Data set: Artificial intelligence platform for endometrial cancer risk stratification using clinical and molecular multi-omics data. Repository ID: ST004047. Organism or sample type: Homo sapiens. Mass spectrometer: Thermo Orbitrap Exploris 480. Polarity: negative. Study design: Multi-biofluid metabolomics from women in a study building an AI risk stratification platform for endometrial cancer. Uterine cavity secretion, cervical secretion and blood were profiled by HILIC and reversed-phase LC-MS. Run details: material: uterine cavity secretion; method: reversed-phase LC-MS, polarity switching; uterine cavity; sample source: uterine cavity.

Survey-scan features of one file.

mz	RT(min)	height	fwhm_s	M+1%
116.972	2.96	7.1e5	10	-
91.030	2.97	1.0e6	5	-
96.970	2.98	3.3e6	5	-
78.959	2.98	2.5e6	5	-
112.052	2.98	5.7e5	127	-
134.047	2.99	2.2e6	77	-
96.970	3.02	3.3e6	15	-
218.103	3.03	2.0e6	17	10
268.942	3.08	1.6e6	104	-
78.959	3.09	2.4e6	8	-
226.932	3.09	8.2e5	74	-
116.972	3.10	7.4e5	5	-
305.023	3.18	8.2e5	102	-
129.056	3.18	8.1e5	5	-
218.006	3.21	1.1e6	215	-
78.959	3.22	2.1e6	5	-
381.009	3.22	7.4e5	93	-
103.040	3.23	1.5e6	6	-
415.996	3.23	6.2e5	7	-
380.030	3.24	3.4e6	7	15
135.044	3.24	1.6e6	7	-
586.098	3.24	1.0e6	5	50
348.080	3.24	8.1e5	5	-
355.985	3.24	7.6e5	7	-
348.093	3.24	6.8e5	5	13
135.051	3.26	5.0e6	7	3
312.095	3.26	2.3e6	8	10
533.186	3.26	2.3e6	5	34
356.121	3.27	1.5e6	7	11
107.036	3.27	9.2e5	6	-
439.043	3.27	7.7e5	7	18
73.029	3.27	5.4e5	5	-
116.929	3.28	3.7e6	19	-
470.179	3.29	1.6e6	5	22
207.968	3.32	1.6e6	124	-
96.960	3.34	5.6e6	5	-
126.905	3.34	1.0e6	19	-
320.539	3.34	5.2e5	11	27
369.590	3.37	1.7e6	24	31
89.024	3.38	4.8e6	3	-
78.959	3.38	2.0e6	3	-
349.076	3.38	6.5e5	7	-
268.077	3.39	8.6e5	11	15
282.084	3.40	5.7e6	6	10
540.054	3.40	2.5e6	12	18
686.099	3.40	8.8e5	7	-
227.104	3.40	8.3e5	8	13
662.102	3.40	7.8e5	9	28
364.088	3.40	6.3e5	5	-
664.117	3.41	3.7e6	7	24
249.978	3.41	1.2e6	84	-
126.002	3.41	6.9e5	3	-
588.075	3.42	9.4e5	23	-
316.040	3.43	4.4e6	4	25
633.086	3.43	1.1e6	5	20
655.068	3.43	7.2e5	5	-
340.050	3.44	3.2e6	3	23
116.051	3.44	2.1e6	5	-
360.071	3.44	1.7e6	5	-
333.042	3.44	8.0e5	7	32
681.107	3.44	8.0e5	3	-
225.064	3.45	5.1e6	5	12
342.044	3.45	3.4e6	64	17
429.154	3.45	3.0e6	3	25
103.040	3.45	1.7e6	15	-
307.068	3.45	1.5e6	5	17
261.041	3.45	1.4e6	5	13
361.072	3.45	1.3e6	6	15
126.905	3.45	1.0e6	13	-
178.054	3.45	9.5e5	9	-
319.066	3.45	8.6e5	28	30
301.050	3.45	8.5e5	6	-
345.094	3.45	7.7e5	5	25
159.093	3.45	6.6e5	5	-
377.044	3.45	6.4e5	6	24
879.894	3.45	6.4e5	5	32
855.849	3.45	5.7e5	5	30
142.066	3.45	5.4e5	5	-
317.023	3.45	5.2e5	4	-
89.024	3.47	5.4e6	19	-
96.970	3.47	2.7e6	11	-
204.080	3.47	6.8e5	5	-
367.089	3.47	6.1e5	5	-
598.369	3.47	5.3e5	3	-
470.179	3.48	3.3e6	5	26
584.323	3.48	1.8e6	3	63
727.399	3.48	1.3e6	3	36
305.018	3.48	7.5e5	5	34
158.082	3.48	7.1e5	7	-
110.025	3.49	9.0e5	15	-
174.060	3.49	8.9e5	7	-
135.045	3.49	8.8e5	11	-
73.029	3.49	8.3e5	11	-
571.131	3.49	6.4e5	3	-
328.045	3.50	5.1e6	4	12
208.061	3.50	4.5e6	6	12
390.134	3.50	1.6e6	5	19
588.109	3.50	1.2e6	3	25
441.156	3.50	9.0e5	5	-
292.130	3.50	7.5e5	3	-
251.114	3.50	7.3e5	4	-
295.140	3.50	6.7e5	4	-
78.959	3.51	1.8e6	3	-
190.055	3.51	1.7e6	6	-
325.045	3.51	9.4e5	4	-
651.097	3.51	5.3e5	5	-
332.053	3.52	2.1e6	4	26
655.360	3.52	1.1e6	5	64
256.063	3.52	8.8e5	7	-
619.842	3.52	8.1e5	4	78
284.041	3.52	5.9e5	54	-
437.088	3.52	5.5e5	4	-
126.002	3.53	4.5e6	7	6
101.061	3.53	2.1e6	7	-
169.992	3.53	1.8e6	8	8
180.034	3.53	1.5e6	5	7
251.995	3.53	7.5e5	7	-
528.268	3.55	7.7e5	3	18
142.087	3.55	6.2e5	6	-
232.029	3.55	5.6e5	5	-
306.077	3.57	3.0e6	7	12
78.959	3.57	2.1e6	19	-
382.100	3.57	1.5e6	4	17
741.895	3.58	1.2e6	4	76
163.040	3.58	5.5e5	7	-
103.040	3.59	1.3e6	7	-
188.093	3.59	1.0e6	6	-
263.054	3.60	6.3e5	5	-
572.115	3.61	1.6e6	4	24
73.030	3.61	1.3e6	9	-
145.051	3.61	1.3e6	5	-
203.033	3.61	7.1e5	7	-
291.099	3.61	5.8e5	5	-
96.960	3.62	5.5e6	7	-
240.051	3.63	2.4e6	60	-
396.153	3.63	1.6e6	14	-
101.061	3.63	1.3e6	4	-
195.089	3.63	6.7e5	5	-
160.026	3.63	5.3e5	7	-
96.970	3.64	2.7e6	7	-
259.130	3.64	2.3e6	5	10
595.142	3.64	1.2e6	3	23
522.043	3.64	7.4e5	8	-
128.035	3.64	6.3e5	36	-
281.112	3.64	5.8e5	5	-
1055.027	3.65	1.3e6	5	127
653.837	3.65	7.1e5	3	62
656.052	3.65	5.5e5	6	-
1066.019	3.65	5.1e5	5	114
599.304	3.66	1.5e6	4	26
295.140	3.66	1.1e6	3	-
581.300	3.66	7.3e5	4	53
248.079	3.66	5.6e5	5	-
202.108	3.66	5.2e5	5	-
116.929	3.68	4.9e6	23	-
614.303	3.68	3.2e6	4	70
316.532	3.68	2.9e6	8	24
73.030	3.68	1.4e6	3	-
339.166	3.68	9.1e5	3	-
634.070	3.68	7.6e5	7	19
465.199	3.68	6.0e5	4	21
110.025	3.69	9.3e5	14	-
303.055	3.69	7.8e5	50	-
166.051	3.69	5.8e5	4	-
481.660	3.70	7.5e5	8	61
470.669	3.71	5.4e6	7	42
520.276	3.71	9.7e5	5	47
324.529	3.71	9.4e5	12	27
689.355	3.71	7.7e5	3	85
660.845	3.71	7.5e5	3	58
116.072	3.71	6.5e5	35	-
321.031	3.71	5.6e5	6	-
281.101	3.74	2.0e6	10	15
73.030	3.74	1.2e6	5	-
364.026	3.74	8.2e5	80	-
96.960	3.75	5.1e6	7	-
188.986	3.75	3.2e6	5	-
647.428	3.75	1.3e6	3	38
293.114	3.76	1.5e6	5	18
410.697	3.76	1.1e6	4	39
110.025	3.76	7.9e5	3	-
822.400	3.76	6.1e5	4	44
315.096	3.76	5.4e5	4	-
89.024	3.78	4.4e6	8	-
899.096	3.78	1.7e6	5	132
123.045	3.78	9.9e5	4	-
684.339	3.78	7.2e5	5	91
426.181	3.79	6.9e5	4	-
253.135	3.79	5.6e5	4	-
339.166	3.80	1.0e6	3	-
110.025	3.80	8.9e5	3	-
383.192	3.80	5.4e5	5	-
610.321	3.81	2.0e6	4	65
686.364	3.81	8.0e5	3	41
183.030	3.82	4.4e6	5	10
194.046	3.82	1.3e6	7	12
332.545	3.82	1.1e6	6	-
268.008	3.82	9.6e5	5	13
99.009	3.82	8.8e5	5	-
166.051	3.82	6.3e5	5	-
115.921	3.83	1.2e6	21	-
335.075	3.83	9.1e5	4	-
252.088	3.83	8.4e5	4	-
465.106	3.83	6.0e5	13	-
443.124	3.84	3.2e6	6	22
313.119	3.84	6.8e5	5	-
214.033	3.85	1.8e6	19	-
101.061	3.85	1.4e6	4	-
693.345	3.85	8.0e5	4	96
110.025	3.85	7.6e5	25	-
187.014	3.85	7.3e5	7	-
211.059	3.86	3.8e6	7	8
96.970	3.86	2.4e6	21	-
281.101	3.86	2.3e6	5	14
287.045	3.86	1.4e6	7	11
340.542	3.86	1.4e6	8	25
189.077	3.86	6.2e5	5	-
470.206	3.88	7.6e5	3	-
188.093	3.89	1.9e6	4	8
73.029	3.90	9.7e5	133	-
334.091	3.90	9.1e5	4	-
651.312	3.90	5.1e5	4	30
295.986	3.90	5.1e5	4	-
89.024	3.91	4.1e6	5	-
204.028	3.91	3.8e6	3	7
286.031	3.91	2.1e6	4	11
919.003	3.91	1.7e6	3	108
123.033	3.91	1.7e6	4	-
264.049	3.91	1.7e6	4	9
115.921	3.91	1.2e6	4	-
280.014	3.91	9.8e5	3	12
383.192	3.91	8.7e5	4	18
182.046	3.91	8.5e5	3	-
220.059	3.91	7.0e5	4	-
78.959	3.94	1.7e6	3	-
521.138	3.94	6.6e5	4	32
954.522	3.94	5.8e5	3	110
1055.574	3.94	5.3e5	3	49
514.232	3.95	6.7e5	3	20
731.832	3.95	6.1e5	5	-
607.261	3.95	5.6e5	5	73
178.051	3.96	3.2e6	7	-
115.921	3.96	1.3e6	4	-
100.934	3.96	1.1e6	19	-
166.051	3.98	6.5e5	4	-
121.029	3.99	1.3e6	3	-
1138.086	3.99	1.2e6	5	102
87.045	3.99	1.0e6	5	-
571.742	3.99	9.3e5	3	44
758.388	3.99	8.0e5	4	119
427.218	3.99	7.7e5	4	-
386.159	3.99	7.3e5	4	-
748.400	3.99	7.0e5	3	94
243.044	4.00	3.8e6	7	11
123.045	4.00	3.6e6	3	7
489.737	4.00	5.5e5	4	49
274.039	4.00	5.2e5	5	-
115.921	4.01	1.3e6	3	-
227.013	4.01	9.5e5	5	-
473.261	4.01	5.1e5	4	-
370.162	4.02	8.6e5	5	-
558.259	4.02	6.4e5	3	-
194.906	4.03	5.4e5	5	-
991.690	4.04	1.2e6	3	-
991.491	4.04	1.1e6	4	-
991.290	4.04	8.6e5	5	-
991.891	4.04	8.5e5	5	-
672.320	4.04	7.7e5	3	-
181.010	4.04	6.7e5	183	-
464.170	4.04	6.7e5	3	-
466.129	4.04	6.0e5	3	-
992.092	4.04	5.8e5	3	-
991.090	4.04	5.6e5	3	-
677.334	4.04	5.2e5	5	-
152.072	4.05	5.0e6	4	7
435.696	4.05	3.6e6	5	47
954.468	4.05	1.4e6	4	192
310.091	4.05	1.1e6	5	-
872.399	4.05	1.1e6	4	47
812.905	4.05	8.9e5	3	81
793.421	4.05	7.5e5	3	33
188.035	4.05	6.6e5	4	-
120.045	4.05	6.6e5	4	-
165.019	4.05	6.5e5	7	-
732.333	4.05	5.6e5	7	72
145.062	4.06	1.2e6	5	-
715.800	4.06	1.0e6	5	63
345.108	4.06	9.5e5	7	-
471.244	4.06	8.6e5	5	31
201.113	4.06	7.0e5	5	-
139.040	4.06	6.0e5	5	-
296.082	4.07	2.7e6	3	-
356.103	4.07	1.3e6	3	14
332.059	4.07	8.0e5	4	-
708.833	4.07	6.2e5	4	99
245.151	4.07	6.2e5	5	-
428.251	4.07	5.3e5	4	-
93.034	4.09	2.7e6	6	7
430.185	4.09	8.7e5	3	-
141.997	4.09	8.0e5	3	-
517.286	4.09	6.0e5	3	-
602.284	4.09	5.8e5	3	27
79.957	4.10	6.2e5	13	-
745.897	4.11	2.3e6	4	68
261.124	4.11	2.1e6	5	14
233.103	4.11	1.6e6	4	18
78.959	4.11	1.6e6	19	-
115.921	4.11	1.5e6	6	-
103.040	4.11	1.3e6	31	-
117.929	4.11	9.4e5	75	-
89.024	4.12	4.2e6	8	-
273.128	4.13	2.2e6	4	12
108.045	4.14	1.2e6	4	-
435.697	4.15	5.7e6	3	45
872.400	4.15	1.4e6	3	45
192.070	4.15	1.0e6	11	-
446.688	4.15	7.2e5	3	47
643.321	4.15	7.2e5	4	50
561.313	4.15	6.4e5	3	-
243.044	4.16	2.9e6	7	-
100.934	4.17	1.6e6	16	-
472.278	4.17	1.6e6	4	26
498.256	4.17	6.4e5	4	-
1074.037	4.19	5.3e5	3	129
332.125	4.20	2.9e6	5	15
449.204	4.20	1.3e6	5	26
354.107	4.20	6.6e5	5	-
539.736	4.20	6.3e5	4	50
190.051	4.20	5.4e5	9	-
196.011	4.21	2.7e6	5	7
300.193	4.21	1.3e6	3	-
235.072	4.21	8.3e5	6	-
503.213	4.21	6.2e5	5	61
605.339	4.21	5.8e5	4	39
333.113	4.21	5.4e5	3	-
241.119	4.22	4.9e6	4	15
216.124	4.22	1.3e6	5	-
807.437	4.22	1.1e6	3	39
385.689	4.22	8.1e5	4	26
794.366	4.22	6.2e5	4	38
93.035	4.23	2.5e6	7	-
772.384	4.23	2.1e6	5	45
589.795	4.23	1.2e6	4	69
543.279	4.23	6.5e5	4	-
625.298	4.23	6.1e5	13	32
363.120	4.24	2.5e6	3	22
455.097	4.24	7.1e5	5	17
385.102	4.24	5.7e5	4	-
257.969	4.24	5.4e5	7	-
585.787	4.24	5.3e5	4	61
159.066	4.25	1.0e6	5	-
607.273	4.25	5.4e5	4	46
362.172	4.25	5.4e5	5	-
240.085	4.26	1.2e6	6	-
542.282	4.26	6.7e5	5	-
243.060	4.26	6.5e5	5	-
649.365	4.26	6.3e5	3	-
544.203	4.27	7.3e5	5	17
772.435	4.28	7.5e5	3	35
132.082	4.30	1.3e6	5	9
407.186	4.30	7.6e5	4	48
176.072	4.30	6.4e5	5	-
89.024	4.31	4.4e6	7	-
115.076	4.31	2.9e6	5	6
527.214	4.31	1.5e6	4	32
537.255	4.31	1.2e6	3	64
296.100	4.31	1.1e6	5	12
209.104	4.31	1.0e6	5	-
203.002	4.31	6.2e5	5	-
466.129	4.32	1.9e6	4	21
232.561	4.32	1.9e6	4	21
290.047	4.32	8.0e5	6	16
619.274	4.32	6.8e5	5	45
470.124	4.32	6.7e5	4	20
260.096	4.32	6.5e5	4	-
146.025	4.35	1.3e6	6	-
188.039	4.35	1.2e6	9	-
342.240	4.35	6.4e5	5	-
203.092	4.35	5.8e5	4	-
728.395	4.37	9.9e5	4	38
231.081	4.38	1.0e6	5	-
321.095	4.38	5.1e5	5	-
508.744	4.39	1.2e6	3	56
197.093	4.39	7.4e5	5	-
345.109	4.41	5.0e6	4	22
377.135	4.41	4.6e6	4	18
257.130	4.41	3.5e6	4	15
131.071	4.41	2.3e6	12	-
399.117	4.41	1.5e6	4	21
601.777	4.42	2.0e6	4	62
274.070	4.42	1.5e6	6	13
277.044	4.42	1.2e6	5	-
570.325	4.42	7.5e5	4	-
441.235	4.42	5.2e5	5	-
573.289	4.43	2.0e6	4	28
275.104	4.43	1.6e6	5	13
514.722	4.43	6.7e5	4	66
630.287	4.44	4.5e6	4	62
100.934	4.44	2.8e6	13	-
371.230	4.44	1.6e6	3	23
